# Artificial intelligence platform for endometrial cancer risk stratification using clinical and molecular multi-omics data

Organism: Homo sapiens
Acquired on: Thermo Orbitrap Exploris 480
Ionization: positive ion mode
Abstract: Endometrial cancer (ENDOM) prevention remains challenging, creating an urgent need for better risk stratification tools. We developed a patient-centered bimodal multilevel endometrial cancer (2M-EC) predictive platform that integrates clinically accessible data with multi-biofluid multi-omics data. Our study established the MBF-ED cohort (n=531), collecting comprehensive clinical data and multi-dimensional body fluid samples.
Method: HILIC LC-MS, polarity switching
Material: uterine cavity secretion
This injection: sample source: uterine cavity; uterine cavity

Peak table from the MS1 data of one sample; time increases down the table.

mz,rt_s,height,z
550.676,361,1.3e6,1
510.664,361,9.0e5,-
330.819,361,7.6e5,-
606.643,361,7.5e5,-
688.588,361,6.0e5,-
354.780,361,5.3e5,-
162.899,361,5.2e5,-
566.708,361,5.1e5,-
396.790,361,5.1e5,-
456.696,361,4.8e5,-
470.729,361,4.7e5,-
370.754,361,3.2e6,-
160.901,361,3.1e6,-
156.042,361,1.8e6,-
112.896,361,1.6e6,-
590.611,361,1.6e6,1
646.578,361,5.8e5,-
608.641,361,5.3e5,-
234.917,362,2.2e6,1
412.764,362,1.9e6,1
468.731,362,7.9e5,-
332.894,362,7.2e5,-
192.907,362,4.8e5,-
96.928,363,2.6e6,-
180.872,363,1.3e6,-
261.145,363,5.5e5,-
84.911,363,8.0e5,-
281.900,363,5.5e5,-
227.139,363,4.8e5,-
984.584,364,1.2e6,1
168.033,364,9.5e5,-
842.417,364,7.8e5,2
823.438,364,6.3e5,2
110.027,364,5.0e5,-
363.986,365,5.0e6,1
288.075,365,3.4e6,1
270.065,365,2.7e6,1
326.031,365,2.4e6,-
126.022,365,1.3e6,-
132.066,365,1.2e6,-
308.020,365,9.1e5,-
252.054,365,6.6e5,-
774.399,365,6.3e5,1
812.356,365,4.8e5,-
118.086,365,3.3e6,-
541.298,365,7.0e5,1
579.254,365,4.8e5,1
213.098,366,3.3e6,1
120.102,366,2.9e6,-
110.071,367,4.9e5,-
165.967,367,2.4e6,-
260.897,368,8.1e5,-
222.941,368,8.1e5,-
621.397,369,2.4e6,1
665.423,369,2.1e6,1
709.450,369,2.1e6,1
753.476,369,1.8e6,1
489.319,369,1.7e6,1
605.402,369,9.0e5,-
693.454,369,7.6e5,-
885.554,369,6.4e5,-
230.079,369,6.0e5,-
132.083,369,5.9e5,-
737.481,369,5.5e5,-
473.324,369,5.1e5,-
781.507,369,5.0e5,-
688.521,369,4.8e5,-
483.813,369,4.7e5,-
74.060,369,4.3e6,1
152.022,369,3.5e6,1
577.371,369,2.3e6,1
533.345,369,2.0e6,1
172.031,369,1.3e6,-
797.502,369,1.2e6,1
841.528,369,8.0e5,1
649.428,369,8.0e5,1
245.945,369,6.8e5,-
228.160,370,7.6e5,1
561.376,370,5.5e5,-
120.066,371,5.6e6,1
195.977,371,4.3e6,1
144.102,371,1.8e6,-
263.955,371,7.9e5,-
509.757,371,6.3e5,-
207.989,371,3.2e6,-
102.055,371,2.9e6,1
114.066,371,1.6e6,-
133.074,371,1.5e6,-
209.987,371,4.9e5,-
471.801,372,6.0e5,-
505.210,372,5.6e5,-
118.061,373,1.0e6,-
247.140,373,7.2e5,-
186.149,373,5.6e5,-
160.133,375,1.3e6,-
162.097,376,7.8e5,-
176.128,378,4.6e6,1
310.113,378,5.2e5,-
162.123,379,3.3e6,-
386.025,379,2.0e6,-
162.126,379,1.4e6,-
216.907,379,9.5e5,-
482.123,379,5.3e5,-
274.093,379,2.3e6,-
348.069,379,2.1e6,1
365.228,379,1.3e6,-
292.103,379,1.2e6,-
361.173,379,6.6e5,-
323.218,380,2.5e6,-
636.085,380,7.6e5,-
85.028,381,3.5e6,1
140.995,381,3.2e6,-
355.012,381,2.6e6,-
163.110,381,2.5e6,-
392.968,381,1.5e6,1
379.074,381,9.3e5,-
665.424,382,2.9e6,1
577.371,382,2.5e6,1
621.397,382,2.5e6,1
709.449,382,2.4e6,1
533.345,382,2.2e6,-
753.476,382,2.1e6,1
489.319,382,1.8e6,1
797.501,382,1.3e6,-
445.292,382,1.2e6,-
644.494,382,1.2e6,1
776.573,382,1.2e6,-
688.520,382,1.2e6,1
512.416,382,1.1e6,-
841.528,382,1.1e6,-
600.468,382,1.1e6,-
556.442,382,1.1e6,-
693.455,382,8.8e5,-
732.547,382,8.3e5,-
649.428,382,8.2e5,-
605.403,382,7.8e5,-
561.376,382,6.5e5,-
401.266,382,6.1e5,-
468.390,382,5.8e5,-
99.044,382,5.3e5,-
473.324,382,4.9e5,-
929.581,382,4.7e5,-
145.049,383,5.7e6,1
203.139,383,4.1e6,1
448.934,383,6.6e5,-
100.076,383,6.0e5,-
76.039,383,6.0e5,-
1047.043,384,8.7e5,2
166.053,384,4.9e5,-
144.102,385,9.6e5,-
1046.791,385,6.4e5,2
282.119,385,4.9e5,-
129.066,385,5.0e6,-
146.092,385,2.2e6,-
187.071,385,1.4e6,-
156.042,385,8.4e5,-
612.336,386,8.1e5,2
235.094,386,6.3e5,-
362.203,386,5.4e5,-
84.044,387,1.0e6,-
283.063,387,9.6e5,-
1057.778,387,7.9e5,1
232.902,387,7.5e5,-
194.139,387,6.1e5,-
117.066,387,4.1e6,-
318.191,387,1.2e6,-
831.642,387,5.5e5,-
130.097,388,2.8e6,-
170.033,388,1.4e6,-
128.071,388,1.3e6,-
1039.049,388,1.3e6,2
262.129,388,1.1e6,-
725.401,388,1.1e6,2
333.086,388,7.1e5,-
176.103,388,5.8e5,-
541.116,389,2.8e6,1
260.944,389,1.7e6,-
70.065,389,1.2e6,-
1038.799,389,1.0e6,2
1058.028,389,8.4e5,1
145.108,389,8.3e5,-
314.182,389,7.7e5,-
444.969,389,6.8e5,-
831.442,389,6.6e5,-
1048.540,389,6.3e5,2
1058.277,389,4.8e5,2
797.372,389,4.7e5,-
407.013,389,3.0e6,1
591.038,389,1.4e6,-
607.338,389,1.0e6,2
391.039,389,8.7e5,-
1048.288,389,6.4e5,2
422.106,390,2.5e6,1
207.014,390,1.8e6,-
230.186,390,1.2e6,-
208.973,390,1.1e6,-
162.104,390,1.1e6,-
130.045,390,8.6e5,-
118.086,391,3.1e6,-
279.051,391,2.8e6,1
185.032,391,2.7e6,-
126.103,391,5.1e5,-
162.108,391,1.9e6,-
172.133,391,1.4e6,-
198.070,391,9.3e5,-
167.022,391,7.3e5,-
289.923,391,5.4e5,-
245.107,391,5.2e5,-
316.175,391,4.9e5,-
101.071,392,2.7e6,1
967.967,392,8.1e5,2
251.967,392,7.1e5,-
575.064,392,6.7e5,-
169.058,392,5.3e5,-
133.061,393,2.6e6,-
95.060,393,2.1e6,-
241.095,393,1.0e6,-
124.087,393,9.9e5,-
87.055,393,9.8e5,-
729.414,393,9.7e5,1
392.997,393,7.6e5,-
219.134,393,5.6e5,-
170.092,394,5.8e6,1
148.043,394,2.1e6,-
85.076,394,1.8e6,-
416.013,394,9.8e5,-
253.109,394,7.3e5,-
574.094,394,5.8e5,-
184.090,394,5.6e5,-
382.074,394,4.9e5,-
156.068,394,4.7e5,-
174.087,395,1.3e6,1
304.175,395,1.2e6,-
227.103,395,1.1e6,-
157.074,395,1.0e6,-
480.256,395,3.3e6,-
106.050,395,3.1e6,-
194.033,395,2.9e6,1
231.989,395,2.4e6,-
88.039,395,9.9e5,-
168.077,395,9.1e5,-
779.896,395,8.4e5,2
198.124,395,6.7e5,-
420.030,395,6.1e5,-
878.338,395,5.3e5,-
604.811,395,4.7e5,2
83.060,396,3.9e6,1
111.055,396,3.9e6,1
217.130,396,1.9e6,1
112.087,396,1.5e6,-
94.930,396,1.3e6,-
70.065,396,1.3e6,-
108.056,396,1.1e6,-
81.045,396,1.0e6,-
116.082,396,8.8e5,-
71.060,396,7.1e5,-
82.052,396,5.1e5,-
299.057,397,5.8e6,1
118.086,397,3.6e6,1
128.071,397,1.9e6,-
364.063,397,1.4e6,-
93.045,397,1.4e6,-
169.133,397,1.1e6,-
261.102,397,9.2e5,-
259.140,397,8.2e5,-
598.294,397,6.9e5,-
254.107,397,4.8e5,-
244.075,397,4.1e6,1
86.060,397,8.8e5,-
481.260,397,8.4e5,1
296.066,397,4.7e5,-
136.062,398,2.9e6,-
160.901,398,2.6e6,-
216.015,398,1.6e6,-
385.129,398,1.4e6,-
116.082,398,1.1e6,-
127.098,398,1.1e6,-
635.101,398,1.1e6,-
175.119,398,9.6e5,-
104.071,398,7.5e5,-
99.055,399,1.7e6,-
290.160,399,9.4e5,-
87.044,399,6.6e5,-
199.119,399,5.1e5,-
169.058,399,7.4e5,-
146.925,399,6.1e5,-
525.142,399,4.9e5,-
283.084,400,2.1e6,-
340.882,400,2.1e6,-
220.106,400,1.7e6,-
332.895,400,1.4e6,-
184.094,400,1.3e6,-
446.846,400,1.3e6,-
380.874,400,1.3e6,-
462.877,400,1.1e6,-
78.956,400,9.6e5,-
140.068,400,8.8e5,-
253.015,400,7.2e5,-
454.890,400,5.3e5,-
359.963,401,3.8e6,-
405.023,401,3.8e6,-
425.934,401,2.6e6,-
150.014,401,2.0e6,-
102.055,401,1.8e6,-
465.927,401,1.6e6,-
547.930,401,1.6e6,-
616.951,401,1.5e6,-
229.980,401,1.5e6,-
613.902,401,1.4e6,-
311.983,401,1.3e6,-
361.059,401,1.3e6,-
177.025,401,1.2e6,-
295.025,401,1.2e6,-
531.899,401,1.0e6,-
207.998,401,8.9e5,-
414.898,401,7.4e5,-
335.944,401,6.8e5,-
473.344,401,5.6e5,-
319.970,401,5.3e6,-
441.966,401,4.2e6,-
589.940,401,2.9e6,-
383.041,401,2.8e6,-
507.938,401,2.6e6,-
445.016,401,2.3e6,-
711.935,401,1.8e6,-
629.933,401,1.5e6,-
695.905,401,1.5e6,-
510.987,401,1.0e6,-
883.871,401,9.2e5,-
698.953,401,7.8e5,-
719.865,401,7.7e5,-
406.132,401,4.8e5,-
523.969,402,3.8e6,1
605.973,402,2.2e6,-
777.906,402,1.9e6,-
859.910,402,1.9e6,-
711.420,402,1.6e6,-
554.942,402,1.4e6,-
174.014,402,1.4e6,-
687.975,402,1.4e6,-
355.046,402,1.2e6,-
887.405,402,1.1e6,-
282.044,402,1.0e6,-
660.907,402,9.7e5,-
817.897,402,9.3e5,-
120.003,402,9.2e5,-
314.020,402,9.1e5,-
390.937,402,8.5e5,-
780.958,402,8.2e5,-
578.904,402,7.2e5,-
729.985,403,5.1e6,1
624.021,403,4.7e6,1
835.950,403,4.2e6,1
753.947,403,3.9e6,-
671.944,403,3.6e6,-
418.004,403,3.3e6,-
917.952,403,2.5e6,-
699.440,403,2.1e6,-
174.998,403,2.0e6,-
805.404,403,1.8e6,-
605.455,403,1.8e6,-
120.966,403,1.7e6,-
941.913,403,1.7e6,-
366.975,403,1.6e6,-
718.949,403,1.6e6,-
752.422,403,1.5e6,-
569.029,403,1.4e6,-
592.990,403,1.3e6,-
846.406,403,1.3e6,-
1057.997,403,1.2e6,-
1081.958,403,1.1e6,-
601.055,403,1.0e6,-
969.409,403,9.9e5,-
1047.879,403,6.6e5,-
653.378,403,6.0e5,-
811.989,403,4.1e6,1
706.024,403,3.3e6,1
893.992,403,3.1e6,1
593.476,403,2.3e6,-
975.995,403,2.2e6,-
757.480,403,2.1e6,-
788.027,403,1.9e6,-
851.464,403,1.8e6,-
999.956,403,1.8e6,-
870.030,403,1.8e6,-
336.002,403,1.7e6,-
793.934,403,1.6e6,-
793.423,403,1.3e6,-
299.009,403,1.2e6,-
834.424,403,1.2e6,-
904.446,403,1.1e6,-
581.495,403,1.1e6,-
670.419,403,1.1e6,-
564.454,403,1.1e6,-
1023.916,403,1.1e6,-
487.026,403,1.0e6,-
304.026,403,1.0e6,-
957.937,403,9.9e5,-
674.993,403,9.8e5,-
523.453,403,8.5e5,-
